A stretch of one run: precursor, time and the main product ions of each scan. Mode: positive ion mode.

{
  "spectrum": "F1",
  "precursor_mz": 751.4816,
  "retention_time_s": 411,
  "msms": [[751.4803, 999], [679.4557, 80], [357.2769, 59], [680.4537, 41], [627.3975, 35], [131.0697, 32]]
}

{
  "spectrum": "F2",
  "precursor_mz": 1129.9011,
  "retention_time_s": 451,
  "msms": [[359.2946, 999], [360.2976, 243], [341.2842, 138], [323.2733, 40]]
}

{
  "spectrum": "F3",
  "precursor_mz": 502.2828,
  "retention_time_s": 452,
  "msms": [[451.2722, 999], [433.2612, 519], [452.2748, 274], [415.2498, 212], [434.2641, 153], [416.2555, 53], [397.2381, 48]]
}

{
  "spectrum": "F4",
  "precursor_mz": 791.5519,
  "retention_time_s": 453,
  "msms": [[451.2719, 999], [791.5507, 490], [433.2639, 419], [452.2763, 281], [434.2669, 185], [415.2548, 125], [399.3269, 90], [357.2734, 75], [359.2976, 52], [453.2747, 50], [416.2551, 50], [789.4870, 47], [469.2896, 47], [621.9197, 47]]
}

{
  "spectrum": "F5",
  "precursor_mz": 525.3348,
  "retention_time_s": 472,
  "msms": [[525.3315, 999], [467.3430, 68]]
}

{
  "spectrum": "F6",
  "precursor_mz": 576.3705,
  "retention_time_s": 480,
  "msms": [[576.3661, 999], [540.3610, 79], [117.0895, 72], [540.8506, 63], [175.1347, 54], [233.1729, 50]]
}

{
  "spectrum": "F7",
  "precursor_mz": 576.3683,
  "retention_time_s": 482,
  "msms": [[576.3667, 999], [429.2772, 49]]
}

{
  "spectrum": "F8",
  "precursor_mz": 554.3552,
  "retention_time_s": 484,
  "msms": [[554.3530, 999], [389.2113, 51], [505.3015, 45], [525.8395, 37], [117.0916, 33], [447.2497, 28]]
}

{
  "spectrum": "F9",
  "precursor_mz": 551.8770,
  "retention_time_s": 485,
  "msms": [[117.0916, 999], [447.2549, 440], [389.2413, 418], [447.2850, 418], [175.1317, 386], [389.2122, 359], [186.1191, 354]]
}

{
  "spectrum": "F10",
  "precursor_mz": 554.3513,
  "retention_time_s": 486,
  "msms": [[554.3533, 999], [525.8519, 67], [525.3497, 47], [117.0907, 38], [447.2517, 28], [331.1671, 28], [389.2117, 27], [518.3298, 22]]
}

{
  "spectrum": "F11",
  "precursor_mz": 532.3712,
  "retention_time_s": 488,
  "msms": [[496.8293, 999], [496.3290, 905], [117.0880, 897]]
}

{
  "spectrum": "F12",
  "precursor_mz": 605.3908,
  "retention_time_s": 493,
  "msms": [[605.3867, 999], [175.1321, 86], [117.0901, 47], [131.0679, 34], [165.0891, 34], [233.1757, 32], [389.2499, 31]]
}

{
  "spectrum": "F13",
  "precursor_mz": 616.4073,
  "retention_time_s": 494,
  "msms": [[540.0018, 999], [558.0153, 473], [477.9875, 335], [455.9831, 231], [415.9744, 220], [475.9919, 181], [393.9679, 174], [413.9713, 150], [245.9378, 147]]
}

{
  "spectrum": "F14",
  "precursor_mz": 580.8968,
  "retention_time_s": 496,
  "msms": [[117.0908, 999], [175.1344, 793], [389.2140, 711], [554.3616, 586], [547.3587, 559], [505.3021, 532], [99.0807, 434], [233.1724, 423]]
}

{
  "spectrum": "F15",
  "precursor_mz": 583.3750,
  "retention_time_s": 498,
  "msms": [[583.3734, 999], [117.0535, 54], [389.2141, 50], [563.3370, 48], [554.3763, 45], [117.0898, 44], [175.1333, 37], [447.2578, 31], [331.2133, 24], [505.2967, 21]]
}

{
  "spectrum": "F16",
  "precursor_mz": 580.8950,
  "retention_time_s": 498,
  "msms": [[117.0919, 999], [579.2980, 855], [175.1339, 666], [563.3407, 563], [117.0559, 549], [554.3748, 529], [233.1773, 440], [554.8661, 405], [389.2170, 381], [389.2531, 381], [505.2896, 381], [81.0312, 350], [115.0749, 275], [555.3741, 268], [447.2626, 261]]
}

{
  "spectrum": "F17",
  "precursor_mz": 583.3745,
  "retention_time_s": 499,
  "msms": [[583.3725, 999], [554.3758, 58], [505.3221, 28], [389.2127, 25], [117.0910, 25], [547.3757, 24], [175.1334, 23], [447.2571, 21], [117.0564, 19], [389.2482, 19], [554.8701, 19], [563.3309, 18], [505.2825, 18], [557.9998, 17]]
}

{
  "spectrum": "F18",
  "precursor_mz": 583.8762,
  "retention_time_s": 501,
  "msms": [[583.8756, 999], [554.3751, 133], [117.0901, 80], [505.2916, 59], [555.3759, 59], [157.1224, 55], [117.0564, 48], [313.1931, 46], [554.8724, 42], [175.1299, 40]]
}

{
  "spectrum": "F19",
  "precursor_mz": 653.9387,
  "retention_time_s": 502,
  "msms": [[131.0708, 999], [117.0894, 649], [620.4074, 308], [175.1289, 222]]
}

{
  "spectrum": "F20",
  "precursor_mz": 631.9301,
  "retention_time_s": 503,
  "msms": [[131.0699, 999], [598.9000, 585], [598.4034, 545], [117.0919, 394]]
}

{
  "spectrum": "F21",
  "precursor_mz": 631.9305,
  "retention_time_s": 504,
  "msms": [[117.0898, 999], [131.0695, 995], [233.1798, 522], [175.1304, 509], [598.3992, 426], [103.0361, 399]]
}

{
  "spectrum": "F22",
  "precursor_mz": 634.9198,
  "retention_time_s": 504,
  "msms": [[175.1336, 999], [117.0900, 704], [99.0813, 690], [103.0390, 543], [598.3985, 452], [108.0869, 419], [337.2370, 414], [233.1711, 390], [157.1227, 371]]
}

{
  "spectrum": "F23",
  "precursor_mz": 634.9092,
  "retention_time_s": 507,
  "msms": [[634.9117, 999], [175.1334, 117], [117.0911, 73], [607.3773, 67], [157.1013, 60], [447.2852, 60], [433.2406, 51], [103.0395, 48], [99.0783, 40], [598.4037, 39]]
}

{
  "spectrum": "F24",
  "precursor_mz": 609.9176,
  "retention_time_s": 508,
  "msms": [[117.0910, 999], [175.1316, 679], [99.0801, 537], [131.0717, 443], [117.0544, 418], [108.0844, 389], [115.0747, 379], [157.1265, 379], [563.3409, 379], [233.1771, 374]]
}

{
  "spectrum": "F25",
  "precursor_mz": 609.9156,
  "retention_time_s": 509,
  "msms": [[117.0904, 999], [583.3943, 762], [175.1326, 489], [505.2942, 468], [99.0795, 408], [117.0535, 376], [233.1727, 358], [583.8886, 342], [137.1072, 326], [313.1991, 326], [331.2129, 300], [115.0745, 263], [563.3721, 252], [291.1862, 245], [563.3403, 229], [447.2816, 223], [157.1078, 216], [576.3760, 213], [389.2364, 210], [87.0420, 202]]
}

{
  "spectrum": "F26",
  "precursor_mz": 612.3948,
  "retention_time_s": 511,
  "msms": [[612.3945, 999], [583.3903, 39], [389.2526, 33], [583.8999, 32], [505.3038, 31], [117.0541, 26], [563.3362, 22], [389.2102, 20], [175.1362, 20], [447.2556, 20], [233.1715, 19], [117.0913, 19], [157.1252, 18], [371.2421, 18], [506.3037, 14], [175.0970, 13], [157.1050, 13], [79.0651, 13], [447.2933, 13], [115.0780, 12], [313.1695, 12], [331.2133, 12]]
}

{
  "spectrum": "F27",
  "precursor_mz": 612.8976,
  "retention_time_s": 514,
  "msms": [[612.8950, 999], [583.8956, 97], [583.3918, 80], [389.2138, 78], [117.0913, 77], [175.1299, 69], [335.1707, 56], [117.0537, 55], [331.1673, 49], [505.2882, 49], [448.2550, 48], [87.0434, 41], [447.2596, 40], [233.1681, 39]]
}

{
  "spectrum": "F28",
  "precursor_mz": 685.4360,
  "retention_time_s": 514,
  "msms": [[685.4403, 999], [649.4255, 86], [535.3047, 68], [115.0726, 67], [131.0695, 61], [447.2968, 59], [117.0898, 55], [175.1325, 55], [99.0798, 52]]
}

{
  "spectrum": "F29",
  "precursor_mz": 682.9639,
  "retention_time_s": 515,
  "msms": [[117.0917, 999], [175.1334, 663], [233.1739, 579], [157.1225, 395], [467.3004, 373], [87.0420, 333], [389.2445, 299], [291.2190, 280], [651.3835, 280], [108.0849, 237], [593.3481, 237]]
}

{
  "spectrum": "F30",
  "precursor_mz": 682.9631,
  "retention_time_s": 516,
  "msms": [[117.0915, 999], [175.1348, 617], [233.1726, 501], [157.1269, 443], [477.2604, 357], [389.2608, 353], [361.1884, 331], [679.4553, 331], [147.0675, 257], [380.2410, 257]]
}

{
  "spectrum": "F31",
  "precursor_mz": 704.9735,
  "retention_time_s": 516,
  "msms": [[184.0725, 999], [117.0920, 552], [175.1330, 430], [233.1750, 417], [115.0777, 376], [701.4767, 284], [695.4183, 278]]
}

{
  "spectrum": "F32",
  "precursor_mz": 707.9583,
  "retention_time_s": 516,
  "msms": [[707.9572, 999], [117.0903, 154], [175.1326, 114], [695.4159, 74], [87.0432, 61], [131.0686, 58]]
}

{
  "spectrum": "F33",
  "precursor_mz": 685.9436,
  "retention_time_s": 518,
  "msms": [[685.9442, 999], [117.0914, 126], [233.1728, 89], [175.1281, 80], [353.2837, 59], [651.3970, 58], [331.2015, 51], [621.4181, 51]]
}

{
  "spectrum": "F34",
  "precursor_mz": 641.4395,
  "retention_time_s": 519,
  "msms": [[157.1224, 999], [117.0908, 785], [447.2627, 711], [175.1344, 679], [131.0694, 545], [389.2118, 524], [612.4063, 513], [117.0555, 508], [108.0859, 443], [389.2445, 443], [87.0435, 422], [99.0803, 417]]
}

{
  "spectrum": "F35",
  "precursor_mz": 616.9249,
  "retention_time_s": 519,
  "msms": [[540.0041, 999], [477.9899, 478], [393.9677, 290], [558.0129, 279], [583.3942, 198], [117.0896, 194], [583.9025, 130], [131.0690, 128], [413.9794, 106], [584.3900, 99], [415.9676, 98], [613.4041, 95], [455.9749, 88], [475.9910, 88], [289.9432, 77], [329.9615, 76], [331.9543, 73]]
}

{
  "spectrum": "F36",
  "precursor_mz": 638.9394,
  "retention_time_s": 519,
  "msms": [[117.0926, 999], [117.0555, 745], [87.0446, 571], [505.3062, 560], [175.1333, 518], [389.2462, 507], [389.2113, 439], [612.4078, 439], [605.4020, 433]]
}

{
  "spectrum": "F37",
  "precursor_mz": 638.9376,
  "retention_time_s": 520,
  "msms": [[117.0910, 999], [175.1318, 863], [612.4083, 400], [563.3602, 384], [115.0735, 376], [157.1222, 373], [131.0691, 365], [621.3773, 308], [117.0528, 300], [233.1724, 300], [87.0456, 291], [612.9095, 291], [186.1262, 272], [389.2133, 270], [635.4216, 231], [331.1685, 220]]
}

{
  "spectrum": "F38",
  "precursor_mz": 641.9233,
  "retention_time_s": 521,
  "msms": [[641.9169, 999], [117.0903, 119], [447.2716, 58], [175.1346, 57], [505.2979, 56], [612.4124, 55], [233.1749, 51], [563.3429, 48], [131.0697, 39], [87.0441, 39], [612.9144, 37], [389.2460, 37], [313.1944, 29], [108.0855, 27]]
}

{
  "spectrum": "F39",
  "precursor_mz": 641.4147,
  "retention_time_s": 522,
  "msms": [[641.4141, 999], [117.0897, 67], [175.1325, 51], [447.2515, 48], [612.4133, 47], [389.2458, 44], [505.2919, 38], [612.9109, 37], [621.3818, 32], [175.0958, 29], [313.1988, 25], [563.3318, 23], [447.2909, 21], [99.0793, 20], [233.1757, 20], [215.1447, 19], [117.0533, 18], [255.1565, 17], [108.0868, 15], [371.2383, 15], [313.1598, 14], [186.1047, 14], [622.3843, 14], [309.2725, 14], [564.3463, 13], [157.1229, 13], [273.1932, 13]]
}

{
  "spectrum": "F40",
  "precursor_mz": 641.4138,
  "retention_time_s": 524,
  "msms": [[641.4146, 999], [117.0900, 44], [447.2856, 42], [117.0543, 39], [389.2485, 38], [505.2928, 38], [612.4108, 35], [447.2557, 34], [563.3332, 33], [175.1325, 32], [621.3757, 30], [505.3303, 29], [612.9108, 26], [389.2156, 24], [313.2008, 23], [506.2976, 20], [115.0733, 19], [171.0149, 19], [563.3784, 18], [108.0853, 17], [331.1678, 17], [99.0778, 15], [291.2265, 14], [175.0965, 14], [131.0666, 14], [233.1385, 13], [291.1834, 13]]
}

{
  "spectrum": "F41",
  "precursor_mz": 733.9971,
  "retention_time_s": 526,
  "msms": [[117.0906, 999], [175.1347, 831], [157.1214, 424], [463.2588, 351], [447.2889, 330], [103.0398, 304], [371.2399, 277], [477.3036, 271], [115.0755, 256], [730.4728, 253], [99.0808, 245]]
}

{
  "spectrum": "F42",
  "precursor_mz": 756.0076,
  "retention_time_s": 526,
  "msms": [[175.1318, 999], [117.0919, 765], [131.0689, 626], [186.1219, 621], [157.1210, 607], [565.3263, 430], [739.4279, 382], [233.1709, 378], [157.1061, 373], [707.9639, 363]]
}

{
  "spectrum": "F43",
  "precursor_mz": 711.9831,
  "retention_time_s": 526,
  "msms": [[175.1324, 999], [117.0899, 775], [157.1219, 510], [233.1733, 368], [419.2274, 310], [103.0397, 298], [99.0778, 278], [663.9358, 255], [361.1782, 252], [505.3299, 247], [651.3914, 240], [137.1095, 235], [535.3074, 225], [371.2310, 220], [651.3513, 192]]
}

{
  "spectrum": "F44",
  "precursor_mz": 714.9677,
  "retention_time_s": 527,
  "msms": [[714.9636, 999], [117.0913, 122], [103.0379, 66], [175.1362, 56], [87.0444, 52], [709.4273, 47], [147.0651, 41], [651.3995, 38], [131.0672, 38], [447.2916, 37], [313.1944, 37], [99.0802, 35], [233.1796, 33], [172.0880, 31], [419.2258, 29], [389.2536, 28], [108.0866, 27], [186.1226, 27]]
}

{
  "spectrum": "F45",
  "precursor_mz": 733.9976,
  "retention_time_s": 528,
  "msms": [[117.0911, 999], [175.1312, 519], [99.0803, 411], [115.0743, 398], [730.4946, 302], [186.1269, 295], [233.1745, 259], [157.1210, 219], [447.2903, 217], [157.1015, 179], [313.1977, 172]]
}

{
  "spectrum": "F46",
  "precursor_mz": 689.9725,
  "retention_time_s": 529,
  "msms": [[117.0908, 999], [175.1323, 599], [157.1208, 346], [233.1765, 335], [115.0757, 279], [686.7969, 277], [99.0805, 266], [447.2947, 245], [103.0374, 234], [492.2829, 234], [389.2511, 229], [433.2481, 228], [687.1362, 204], [665.4046, 191], [375.2031, 190], [331.2118, 177], [390.2598, 177], [491.2968, 169], [549.3166, 164], [313.1932, 156], [376.2024, 153], [161.0791, 140], [607.3699, 140], [621.4142, 134], [519.2690, 132], [608.3671, 132], [186.1290, 123], [371.2481, 121]]
}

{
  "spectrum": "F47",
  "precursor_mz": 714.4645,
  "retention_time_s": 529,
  "msms": [[714.4610, 999], [175.1324, 69], [117.0929, 58], [477.2653, 51], [233.1763, 44], [651.3926, 41], [447.2910, 32], [186.1278, 31], [205.1094, 31], [389.2491, 31], [663.4459, 31], [664.4465, 31], [709.4398, 30], [131.0716, 30], [291.2131, 29], [505.3237, 29], [99.0800, 29], [519.2589, 28], [593.3497, 28], [108.0860, 28], [158.1266, 28], [157.1210, 27], [87.0434, 26], [419.2222, 26]]
}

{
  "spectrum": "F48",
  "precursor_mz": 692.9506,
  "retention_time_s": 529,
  "msms": [[692.9494, 999], [117.0902, 121], [433.2354, 104], [175.1319, 83], [103.0371, 83], [607.3629, 74], [665.4062, 50], [157.1205, 47], [375.1930, 46], [447.2860, 42], [491.2860, 39], [186.1239, 38], [215.1435, 35], [157.1018, 35], [161.0807, 33], [434.2228, 33], [505.3311, 33], [115.0744, 28], [608.3735, 25]]
}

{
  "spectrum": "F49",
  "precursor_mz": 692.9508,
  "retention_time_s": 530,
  "msms": [[692.9504, 999], [447.2881, 98], [175.1340, 73], [186.1255, 65], [117.0907, 62], [491.2935, 61], [549.3239, 61], [99.0792, 60], [313.1970, 55], [607.3691, 55], [389.2526, 55], [157.1220, 54], [433.2398, 43], [157.1060, 43], [103.0403, 41], [131.0691, 41], [179.0952, 41], [161.0845, 40], [665.4099, 40], [505.2932, 36], [519.2589, 36], [87.0440, 35], [233.1781, 35], [375.1963, 33], [663.4426, 31], [215.1664, 29], [117.0518, 28]]
}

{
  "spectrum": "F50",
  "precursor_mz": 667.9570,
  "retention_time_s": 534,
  "msms": [[175.1317, 999], [117.0911, 737], [117.0549, 659], [233.1763, 601], [563.3418, 557], [447.2561, 553], [186.1247, 522], [389.2159, 513], [389.2488, 504], [108.0844, 460], [505.3279, 449], [313.1975, 378], [641.9384, 345], [157.1217, 341], [115.0755, 283], [99.0798, 274], [641.4273, 253], [664.7621, 226], [621.3882, 216], [665.4291, 207], [331.1731, 200], [665.0929, 198], [176.1375, 196], [291.2022, 189], [244.1681, 182], [215.1385, 175]]
}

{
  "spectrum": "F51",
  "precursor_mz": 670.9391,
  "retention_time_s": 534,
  "msms": [[670.9374, 999], [117.0906, 109], [505.2931, 69], [447.2927, 65], [313.1975, 64], [389.2479, 50], [331.2084, 45], [389.2102, 45], [175.1284, 43], [563.3382, 42], [447.2526, 41], [186.1250, 40], [641.4318, 36], [621.3768, 35], [117.0539, 33], [233.1716, 32], [448.2569, 32], [669.4213, 31], [157.1215, 29], [99.0807, 24], [137.1055, 22], [331.1672, 22]]
}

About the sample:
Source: Rattus norvegicus
MS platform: impact
Preparation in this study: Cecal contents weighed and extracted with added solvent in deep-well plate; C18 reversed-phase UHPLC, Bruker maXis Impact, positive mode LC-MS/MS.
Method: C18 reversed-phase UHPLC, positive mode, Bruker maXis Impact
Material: cecal content
Keywords: GNPS, Metabolomics
Repository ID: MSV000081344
